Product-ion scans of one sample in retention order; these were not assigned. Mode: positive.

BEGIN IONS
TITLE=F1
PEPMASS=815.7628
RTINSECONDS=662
705.437 999
610.900 936
430.909 835
226.979 822
455.299 784
494.564 784
414.754 759
720.757 734
321.161 645
770.871 645
297.074 632
385.225 620
410.074 620
216.921 607
291.853 607
158.958 582
158.983 582
538.247 582
END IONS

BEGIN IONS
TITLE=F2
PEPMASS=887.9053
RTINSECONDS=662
455.312 999
523.604 280
226.950 208
456.316 179
494.562 176
457.317 144
265.957 139
466.541 123
609.263 121
362.918 114
456.066 104
352.133 86
454.502 83
524.815 81
720.837 81
816.525 81
312.252 79
242.931 76
END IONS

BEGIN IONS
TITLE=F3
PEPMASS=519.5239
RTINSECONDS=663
407.239 999
270.315 871
517.377 749
455.312 698
295.115 362
517.218 280
456.318 270
END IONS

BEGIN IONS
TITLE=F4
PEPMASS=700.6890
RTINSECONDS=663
226.950 999
430.912 790
302.136 542
640.451 495
566.887 455
498.898 439
320.151 395
274.144 388
158.964 351
416.204 346
362.929 339
588.348 325
528.331 323
641.457 288
499.909 244
256.131 230
257.137 209
294.942 205
END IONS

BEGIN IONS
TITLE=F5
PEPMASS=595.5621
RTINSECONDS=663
553.453 999
226.951 893
456.834 701
294.942 615
525.303 615
379.168 586
526.289 576
549.260 567
377.709 538
525.294 528
389.848 519
509.269 509
377.214 500
592.644 500
190.922 490
492.551 490
320.861 471
399.231 471
END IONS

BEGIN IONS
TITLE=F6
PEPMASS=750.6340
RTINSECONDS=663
709.382 999
710.384 271
711.380 260
712.383 153
747.850 137
694.357 127
226.950 120
684.440 90
362.927 87
693.346 74
430.911 73
447.914 69
474.946 68
713.384 64
746.847 63
226.135 56
242.930 56
468.435 55
END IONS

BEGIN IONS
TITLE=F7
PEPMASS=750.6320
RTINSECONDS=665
709.381 999
710.380 619
711.376 568
712.382 473
693.345 184
226.949 129
746.849 108
747.852 88
695.355 83
655.321 77
683.448 75
696.352 71
245.112 68
321.270 67
407.224 65
685.493 65
488.343 61
706.277 61
END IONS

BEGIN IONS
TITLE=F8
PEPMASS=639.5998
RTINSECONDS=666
226.950 999
283.265 872
158.966 769
637.376 539
265.963 523
181.056 468
271.141 468
569.312 468
122.096 436
573.346 436
201.955 428
310.932 428
140.060 420
513.518 404
199.089 396
316.207 396
507.802 396
206.085 380
END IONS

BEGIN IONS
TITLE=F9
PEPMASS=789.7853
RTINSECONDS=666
226.952 999
786.513 511
787.525 474
677.432 459
158.967 455
297.088 367
235.095 364
282.149 316
519.351 316
261.073 294
300.171 283
729.530 268
279.086 265
731.548 265
709.378 257
198.965 246
420.877 228
674.370 228
END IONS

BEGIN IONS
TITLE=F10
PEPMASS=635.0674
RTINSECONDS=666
226.950 999
362.924 843
158.962 507
430.910 444
633.429 215
498.904 197
632.455 162
521.323 128
569.331 126
188.065 122
191.112 111
501.027 109
503.248 107
211.053 105
537.926 105
199.111 101
495.816 97
294.867 93
END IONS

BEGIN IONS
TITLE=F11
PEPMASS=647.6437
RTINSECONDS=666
535.329 999
536.324 686
226.954 516
645.373 496
308.323 424
362.917 418
405.181 411
439.882 411
304.992 366
324.373 340
174.939 333
294.943 333
367.176 333
375.944 333
627.470 326
116.052 320
192.079 307
215.120 294
END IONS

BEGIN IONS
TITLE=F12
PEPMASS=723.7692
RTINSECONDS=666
685.426 999
226.951 692
721.449 542
686.434 418
209.035 392
303.150 385
519.376 366
431.323 353
654.416 353
228.954 340
473.237 326
158.959 320
362.921 320
412.315 320
307.929 313
591.102 307
107.962 300
320.154 294
END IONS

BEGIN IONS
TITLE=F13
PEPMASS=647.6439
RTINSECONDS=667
535.325 999
536.334 359
215.082 320
644.369 298
423.196 268
226.953 252
311.071 230
517.317 220
213.086 213
424.202 207
133.084 197
362.928 194
610.415 165
164.151 155
548.393 149
337.199 145
631.377 145
519.306 139
END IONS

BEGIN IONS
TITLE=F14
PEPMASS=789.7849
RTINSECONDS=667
279.087 999
226.950 709
158.962 625
787.592 625
362.923 508
235.096 474
554.829 452
786.509 446
720.645 435
729.526 385
300.160 374
709.391 357
731.516 324
388.879 312
759.469 312
505.272 307
787.526 307
173.054 296
END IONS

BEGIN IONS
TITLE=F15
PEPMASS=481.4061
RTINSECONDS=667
441.294 999
442.299 314
122.095 198
140.987 180
270.925 180
413.192 180
267.106 177
226.953 173
344.114 173
98.983 169
474.793 169
213.242 166
242.289 159
479.232 159
231.078 155
402.798 155
442.386 152
279.102 141
END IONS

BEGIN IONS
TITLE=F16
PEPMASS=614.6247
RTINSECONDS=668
502.313 999
503.317 371
390.188 279
391.190 214
611.871 198
209.040 173
502.369 170
315.175 157
223.084 144
233.082 144
256.957 144
444.854 144
429.122 141
208.945 138
559.403 138
307.318 132
503.185 129
558.373 129
END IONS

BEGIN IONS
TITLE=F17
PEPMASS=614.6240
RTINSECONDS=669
502.313 999
390.193 458
503.321 281
611.415 166
558.382 147
391.191 141
316.115 138
269.799 119
470.570 117
317.127 115
375.944 115
402.994 115
351.242 111
136.113 109
257.068 104
504.320 104
611.914 98
334.127 96
END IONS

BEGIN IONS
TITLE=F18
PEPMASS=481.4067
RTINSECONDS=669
441.297 999
442.301 382
226.952 349
261.130 306
230.250 279
363.175 279
90.979 263
417.235 263
216.930 258
399.208 258
232.132 247
479.465 242
240.258 231
280.910 231
289.186 226
291.229 226
391.201 226
479.240 226
END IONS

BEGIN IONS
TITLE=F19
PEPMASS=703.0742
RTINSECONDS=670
226.952 999
430.911 560
362.925 429
700.475 425
158.963 357
701.480 294
320.151 191
701.408 177
634.877 174
227.948 164
528.330 151
566.886 149
375.194 139
498.903 139
589.386 139
469.928 124
499.899 105
511.414 105
END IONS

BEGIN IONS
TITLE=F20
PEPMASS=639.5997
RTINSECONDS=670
637.519 999
569.308 851
226.951 745
283.267 598
265.959 573
432.923 549
311.293 500
455.379 491
376.203 467
509.966 467
216.930 458
108.080 442
272.033 442
264.229 426
606.905 426
350.208 409
364.891 401
618.441 393
END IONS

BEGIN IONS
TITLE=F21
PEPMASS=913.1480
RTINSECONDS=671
494.564 999
495.567 230
669.453 100
430.919 92
910.568 92
265.958 91
522.599 80
496.569 79
523.604 79
631.239 78
226.952 62
632.261 62
909.674 56
388.243 54
411.152 54
862.281 54
606.420 53
351.156 51
END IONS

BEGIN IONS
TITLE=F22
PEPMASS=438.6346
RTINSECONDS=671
214.250 999
284.306 982
135.008 884
436.388 884
436.737 868
371.172 819
284.259 786
435.673 753
300.963 737
335.342 721
282.313 704
243.294 672
372.207 672
215.249 639
300.791 639
400.816 639
425.043 639
363.130 623
END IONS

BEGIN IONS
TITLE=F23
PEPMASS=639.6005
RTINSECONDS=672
637.520 999
401.932 409
569.317 389
294.144 355
265.957 349
320.870 349
300.967 335
420.877 329
109.085 322
364.941 322
108.079 315
158.965 315
576.381 302
619.416 302
271.099 295
469.906 295
287.196 288
329.147 282
END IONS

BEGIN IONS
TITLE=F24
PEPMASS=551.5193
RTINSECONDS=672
497.277 999
498.282 184
441.215 97
442.213 53
481.251 47
549.413 44
476.290 44
226.950 43
END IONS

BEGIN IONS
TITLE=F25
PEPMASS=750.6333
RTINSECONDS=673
709.381 999
711.381 462
710.384 371
712.382 188
713.389 44
693.347 41
END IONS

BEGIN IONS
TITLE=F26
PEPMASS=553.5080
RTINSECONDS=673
497.280 999
498.283 343
551.355 249
550.628 67
499.286 67
442.220 58
551.623 57
441.214 52
END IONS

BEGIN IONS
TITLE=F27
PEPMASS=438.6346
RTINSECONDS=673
242.282 999
371.218 831
165.009 602
214.251 602
372.760 602
184.894 590
353.117 566
289.236 529
436.122 505
436.436 505
215.260 493
272.129 481
371.160 481
373.106 481
419.225 481
412.368 469
304.975 457
435.765 457
END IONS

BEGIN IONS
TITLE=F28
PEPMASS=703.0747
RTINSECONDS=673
226.952 999
430.911 590
701.504 570
158.962 420
663.393 225
173.076 213
589.376 202
362.923 166
469.922 155
701.404 130
438.273 118
634.872 118
498.903 116
635.276 116
431.263 111
499.898 107
257.133 104
566.884 104
END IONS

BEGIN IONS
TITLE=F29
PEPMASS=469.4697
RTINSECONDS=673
466.533 999
265.961 793
467.534 718
404.046 403
329.165 356
467.208 356
259.112 342
427.277 342
333.947 321
467.808 315
264.896 308
315.147 301
231.085 294
329.132 287
403.159 280
466.814 280
229.050 267
466.334 267
END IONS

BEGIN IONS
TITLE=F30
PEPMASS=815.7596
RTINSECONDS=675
226.951 999
539.263 622
813.628 573
158.962 566
522.598 531
747.589 475
135.000 398
265.971 398
435.885 363
813.568 363
197.976 349
456.839 349
107.967 328
200.124 321
323.114 314
592.801 314
362.925 307
368.352 300
END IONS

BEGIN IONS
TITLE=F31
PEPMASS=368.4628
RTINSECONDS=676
282.316 999
326.339 431
283.316 416
308.332 119
309.327 104
184.886 100
142.093 76
328.347 75
187.060 65
236.170 65
324.323 65
135.001 60
327.348 58
350.393 56
352.353 56
213.158 54
298.294 54
302.876 53
END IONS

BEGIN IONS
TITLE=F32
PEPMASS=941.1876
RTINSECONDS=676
522.596 999
494.565 896
495.568 428
226.952 366
523.596 348
362.928 235
158.964 137
430.916 120
605.913 114
525.608 108
493.393 100
809.851 99
770.852 97
789.539 96
939.667 96
257.082 94
327.027 88
498.905 87
END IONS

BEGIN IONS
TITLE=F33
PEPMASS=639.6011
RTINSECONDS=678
265.959 999
283.261 923
569.318 822
246.104 721
273.124 721
564.924 708
268.966 695
430.924 683
623.513 658
570.313 620
607.405 607
391.237 594
413.257 569
294.941 556
459.285 556
571.917 556
284.265 531
407.187 531
END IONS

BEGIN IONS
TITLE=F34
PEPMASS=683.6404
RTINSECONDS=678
681.432 999
381.143 919
613.345 856
288.921 825
430.919 825
441.285 825
651.863 809
149.055 793
289.087 793
158.964 777
223.132 777
561.396 777
409.153 761
213.003 745
440.930 745
226.950 713
513.247 713
202.926 698
END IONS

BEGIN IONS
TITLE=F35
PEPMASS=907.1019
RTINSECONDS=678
226.951 999
494.569 649
362.924 437
702.862 364
634.883 289
904.580 275
122.093 253
770.855 253
430.914 244
522.597 162
431.910 148
903.562 146
904.718 143
772.831 139
657.499 132
103.095 125
566.900 123
309.288 121
END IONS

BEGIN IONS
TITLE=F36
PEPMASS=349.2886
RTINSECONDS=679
347.176 999
347.258 555
188.101 348
198.099 326
226.950 274
347.123 274
216.921 266
199.069 259
287.148 259
347.223 244
END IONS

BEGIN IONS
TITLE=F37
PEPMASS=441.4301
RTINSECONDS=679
438.502 999
439.509 517
438.229 262
439.297 139
170.985 127
424.358 119
398.111 111
230.987 109
199.087 107
271.160 105
219.140 98
438.418 96
438.782 92
439.242 92
281.300 90
299.160 84
353.240 80
438.451 78
END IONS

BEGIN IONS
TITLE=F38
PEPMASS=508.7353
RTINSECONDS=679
469.326 999
441.299 518
470.340 414
438.243 347
437.231 338
265.959 323
254.285 314
140.081 300
442.304 295
270.316 266
254.252 247
363.145 238
171.065 228
249.147 228
130.157 224
133.088 224
268.291 214
271.147 214
END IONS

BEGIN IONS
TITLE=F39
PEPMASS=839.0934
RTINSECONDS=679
226.949 999
158.963 224
362.929 213
566.886 206
498.898 174
702.865 157
227.957 133
771.486 125
772.504 97
835.474 87
634.878 86
464.893 85
265.961 83
90.979 74
771.842 71
143.090 69
226.989 64
122.097 63
END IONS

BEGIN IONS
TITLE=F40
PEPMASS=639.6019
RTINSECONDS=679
569.317 999
636.415 433
430.900 426
226.951 405
265.969 398
444.262 391
445.248 384
637.538 384
288.150 377
129.996 349
158.960 349
221.082 342
283.271 342
391.177 328
577.393 328
592.495 328
310.311 321
637.614 321
END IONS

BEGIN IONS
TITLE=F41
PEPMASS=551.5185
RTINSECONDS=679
548.572 999
481.266 914
497.277 561
254.279 438
210.115 430
485.295 399
540.009 399
548.318 399
482.260 392
179.111 369
331.178 369
200.089 361
170.085 346
265.963 338
469.202 338
465.511 323
549.582 323
286.902 315
END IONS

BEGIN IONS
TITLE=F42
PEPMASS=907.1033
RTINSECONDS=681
226.952 999
494.565 649
566.885 360
904.573 350
702.863 232
634.873 231
362.929 208
430.911 200
903.581 188
613.239 186
770.859 183
158.962 163
498.897 161
632.248 151
631.258 145
905.573 137
522.596 133
470.331 126
END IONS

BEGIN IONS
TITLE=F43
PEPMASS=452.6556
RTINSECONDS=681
413.265 999
345.026 541
337.852 520
449.254 510
242.276 478
184.891 427
408.115 406
284.174 395
245.951 375
296.118 375
384.300 375
450.232 375
202.240 364
450.301 250
END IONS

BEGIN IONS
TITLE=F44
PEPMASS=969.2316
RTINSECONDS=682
522.596 999
523.599 262
226.950 253
702.860 145
566.895 126
524.601 123
906.841 102
362.924 97
158.966 93
298.187 91
177.096 88
495.872 87
547.833 84
227.964 81
265.961 81
852.705 76
522.802 73
149.059 70
END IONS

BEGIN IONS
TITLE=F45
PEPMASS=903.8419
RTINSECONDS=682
226.950 999
362.928 251
522.585 232
523.603 193
770.854 187
566.887 159
634.867 159
294.939 149
469.327 147
406.196 142
899.572 134
498.904 121
134.020 117
373.928 115
431.061 113
265.960 111
457.866 111
725.059 111
END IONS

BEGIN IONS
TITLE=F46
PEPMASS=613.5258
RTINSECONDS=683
226.954 999
610.367 610
243.942 578
306.905 557
507.783 547
342.841 536
441.305 494
511.219 494
555.324 494
344.955 484
481.217 484
122.103 473
447.897 473
311.928 463
443.213 452
499.232 452
610.413 452
336.336 441
END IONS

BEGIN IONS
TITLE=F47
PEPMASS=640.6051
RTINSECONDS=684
569.313 999
226.953 686
284.254 457
621.634 435
637.316 381
415.402 373
575.135 373
362.920 351
485.303 351
283.319 343
300.970 336
369.868 336
293.184 328
262.130 320
385.240 320
471.190 320
510.580 320
283.268 313
END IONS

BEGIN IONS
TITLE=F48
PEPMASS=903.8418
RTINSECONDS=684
226.951 999
362.927 492
430.909 272
702.876 230
469.332 153
265.961 151
456.318 139
494.572 129
770.852 127
158.962 111
198.967 111
370.170 109
634.878 109
122.095 107
216.930 107
574.774 107
331.126 103
566.885 103
END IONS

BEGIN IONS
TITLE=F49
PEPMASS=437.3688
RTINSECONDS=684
435.284 999
184.888 843
434.289 833
371.158 624
435.210 614
214.252 604
376.321 573
166.092 521
315.103 521
232.089 510
300.970 510
304.981 510
426.512 510
123.097 500
146.982 479
340.667 479
368.939 479
301.146 469
END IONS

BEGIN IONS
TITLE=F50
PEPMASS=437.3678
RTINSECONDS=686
252.872 999
435.215 845
402.243 679
371.155 653
265.959 641
184.169 628
242.239 615
214.245 602
394.399 602
320.860 589
217.097 577
242.282 577
279.078 577
370.297 577
341.060 551
388.842 551
253.884 538
303.152 538
END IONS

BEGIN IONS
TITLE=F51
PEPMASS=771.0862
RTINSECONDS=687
226.953 999
362.926 432
634.880 316
158.965 310
265.959 304
566.888 242
430.915 225
498.899 225
494.575 178
227.198 161
767.542 159
736.534 122
633.445 114
702.863 108
401.943 106
200.977 103
369.359 103
511.166 103
END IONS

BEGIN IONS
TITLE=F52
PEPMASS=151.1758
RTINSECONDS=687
135.103 999
134.097 316
120.080 224
136.108 169
133.120 80
106.063 67
76.876 65
112.091 65
63.944 62
94.066 60
104.053 60
70.966 58
118.063 50
137.109 50
149.107 47
END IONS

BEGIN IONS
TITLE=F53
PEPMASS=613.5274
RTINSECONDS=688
357.072 999
355.070 723
122.093 591
266.998 539
610.187 526
610.401 486
177.088 480
299.060 466
356.071 460
381.259 440
268.992 407
545.233 407
579.125 407
337.234 394
310.314 381
149.046 368
203.067 355
583.135 348
END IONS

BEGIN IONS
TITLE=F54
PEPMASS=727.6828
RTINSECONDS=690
685.425 999
226.954 870
490.859 553
465.335 445
700.513 410
679.524 402
725.350 388
657.578 374
252.869 359
349.259 352
127.031 338
641.416 338
158.965 323
457.835 323
213.168 309
699.476 309
243.174 302
265.952 302
END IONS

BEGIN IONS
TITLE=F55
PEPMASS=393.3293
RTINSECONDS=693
226.952 999
391.276 870
158.963 858
257.073 635
151.804 611
256.965 564
391.192 564
144.134 505
327.201 505
305.153 482
177.018 470
376.231 470
351.210 458
271.199 423
386.776 423
178.804 412
271.081 412
322.968 412
END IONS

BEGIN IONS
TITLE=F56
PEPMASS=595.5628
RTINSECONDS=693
525.284 999
226.948 884
362.921 733
593.354 437
215.084 432
184.884 390
331.178 328
315.190 297
492.549 286
366.187 281
526.285 281
494.557 276
158.963 271
254.283 271
563.337 271
255.048 255
529.268 255
592.445 255
END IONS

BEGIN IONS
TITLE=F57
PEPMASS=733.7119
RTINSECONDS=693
430.913 999
621.354 763
226.951 693
622.356 613
362.917 460
158.961 381
731.411 378
279.090 354
251.090 315
698.488 315
702.890 307
509.238 295
730.799 236
255.105 216
561.343 216
731.488 212
223.095 204
304.167 197
END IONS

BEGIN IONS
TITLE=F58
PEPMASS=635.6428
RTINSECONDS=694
226.951 999
362.925 899
633.437 743
430.915 701
158.963 518
498.904 443
523.323 270
569.321 249
577.367 234
524.332 206
521.306 185
265.960 144
294.933 142
483.428 140
410.207 137
323.362 135
566.887 128
633.075 128
END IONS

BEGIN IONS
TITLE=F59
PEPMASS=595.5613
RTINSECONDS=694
525.290 999
158.963 878
226.947 808
526.298 531
538.582 445
362.926 393
337.208 318
108.080 272
475.372 272
466.539 266
520.410 266
492.545 260
351.166 254
593.656 254
253.174 248
284.936 248
216.915 242
254.290 242
END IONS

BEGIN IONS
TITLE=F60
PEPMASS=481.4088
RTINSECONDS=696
441.295 999
184.896 247
479.392 247
478.758 223
140.074 213
442.295 213
479.525 213
349.178 209
133.049 204
424.365 199
238.908 194
479.198 194
243.935 189
478.314 189
478.532 189
265.966 184
351.700 184
422.404 184
END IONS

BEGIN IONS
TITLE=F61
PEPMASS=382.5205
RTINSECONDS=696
158.153 999
315.124 794
133.925 756
245.003 743
196.126 589
232.253 564
343.132 525
362.227 525
130.120 487
344.095 487
245.105 448
END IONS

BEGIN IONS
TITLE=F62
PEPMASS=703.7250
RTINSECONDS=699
226.951 999
430.913 738
591.385 535
158.963 519
479.262 341
701.419 250
362.925 244
592.387 192
480.271 169
566.883 166
701.338 134
633.433 130
498.896 128
432.927 114
700.450 114
227.979 110
317.255 110
699.879 108
END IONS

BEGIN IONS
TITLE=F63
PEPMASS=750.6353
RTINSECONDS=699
709.381 999
710.384 481
711.380 409
748.531 275
712.381 217
693.348 86
747.848 73
576.387 68
689.518 64
226.950 63
695.346 60
636.420 60
746.841 58
683.432 54
442.289 52
228.083 48
748.858 47
635.448 47
END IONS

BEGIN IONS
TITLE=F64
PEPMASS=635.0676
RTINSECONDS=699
633.433 999
362.924 987
226.950 864
158.965 540
430.913 441
521.308 242
569.318 240
633.118 175
347.177 167
265.957 161
294.936 153
466.250 145
498.910 137
499.905 135
431.917 121
401.943 119
522.310 117
411.202 109
END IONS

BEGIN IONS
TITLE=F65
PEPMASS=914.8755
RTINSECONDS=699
494.563 999
495.566 438
226.948 350
522.597 334
362.920 275
496.571 241
523.596 216
418.182 207
745.483 175
400.240 164
420.203 148
430.913 148
323.034 134
342.418 134
645.401 129
374.186 127
857.606 127
911.649 125
END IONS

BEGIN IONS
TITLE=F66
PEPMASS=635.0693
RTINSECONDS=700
633.434 999
362.926 770
430.913 453
521.310 418
226.951 326
158.963 294
363.931 208
409.180 180
365.184 155
570.319 143
294.937 130
375.188 125
553.273 123
498.897 120
265.959 107
632.298 106
591.066 99
403.161 97
END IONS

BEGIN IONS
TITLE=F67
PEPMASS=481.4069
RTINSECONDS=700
441.295 999
442.300 346
411.741 242
479.373 212
129.991 204
243.942 200
122.095 196
479.247 187
331.178 183
226.949 179
325.061 175
362.924 175
287.330 171
411.313 171
438.468 171
229.225 167
415.436 162
367.366 158
END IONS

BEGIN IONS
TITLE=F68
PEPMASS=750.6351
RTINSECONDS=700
709.379 999
711.377 454
710.384 445
748.528 330
712.382 245
748.851 169
693.347 147
747.850 128
747.567 126
226.949 105
688.529 93
228.087 88
506.352 85
746.840 78
362.923 73
694.409 68
713.381 65
683.426 59
END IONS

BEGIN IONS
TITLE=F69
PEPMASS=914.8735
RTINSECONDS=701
494.564 999
495.568 306
226.951 251
496.568 195
418.184 181
522.600 172
608.878 143
857.608 130
344.184 126
805.495 121
845.604 118
854.569 114
523.599 106
647.920 102
275.890 99
276.164 96
293.110 94
407.173 90
END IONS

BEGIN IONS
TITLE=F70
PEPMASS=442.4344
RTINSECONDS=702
439.248 999
440.444 885
261.135 759
315.103 695
175.070 594
289.289 594
306.895 556
320.870 556
427.376 531
411.216 493
243.125 480
249.107 468
275.018 468
305.026 455
399.250 443
406.212 443
439.491 417
END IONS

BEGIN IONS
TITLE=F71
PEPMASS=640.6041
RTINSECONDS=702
638.397 999
226.953 964
637.377 766
336.939 604
256.236 569
457.338 569
558.293 569
230.963 546
320.143 546
520.589 546
515.901 534
283.333 523
199.095 511
265.957 500
436.940 500
571.483 500
287.077 488
337.235 488
END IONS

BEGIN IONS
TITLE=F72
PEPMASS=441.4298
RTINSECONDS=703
438.468 999
439.229 919
439.291 816
439.470 655
301.153 586
268.960 574
438.243 563
372.257 551
372.971 517
218.104 483
241.119 471
259.114 460
439.777 448
243.004 437
372.164 437
399.235 437
126.098 425
97.099 413
END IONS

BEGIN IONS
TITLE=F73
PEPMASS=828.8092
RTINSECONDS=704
226.952 999
430.915 421
336.930 258
825.561 246
768.542 238
317.216 229
295.131 205
334.172 205
566.852 205
372.137 201
657.373 201
717.486 201
770.602 201
783.036 201
439.280 196
578.578 196
295.184 192
406.954 192
END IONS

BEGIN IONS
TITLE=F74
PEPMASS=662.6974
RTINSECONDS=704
550.372 999
362.925 620
420.308 527
158.966 483
659.377 467
551.394 423
438.237 379
352.914 368
660.359 357
660.488 351
619.355 329
100.111 313
437.247 313
430.918 296
459.912 285
336.174 280
524.834 274
594.919 274
END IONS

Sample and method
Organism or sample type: Cyanobacteria
MS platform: maXis
Preparation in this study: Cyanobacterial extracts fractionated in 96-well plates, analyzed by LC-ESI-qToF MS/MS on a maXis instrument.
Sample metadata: method: LC-ESI-qToF MS/MS, maXis
Project: Cyanobacteria
MassIVE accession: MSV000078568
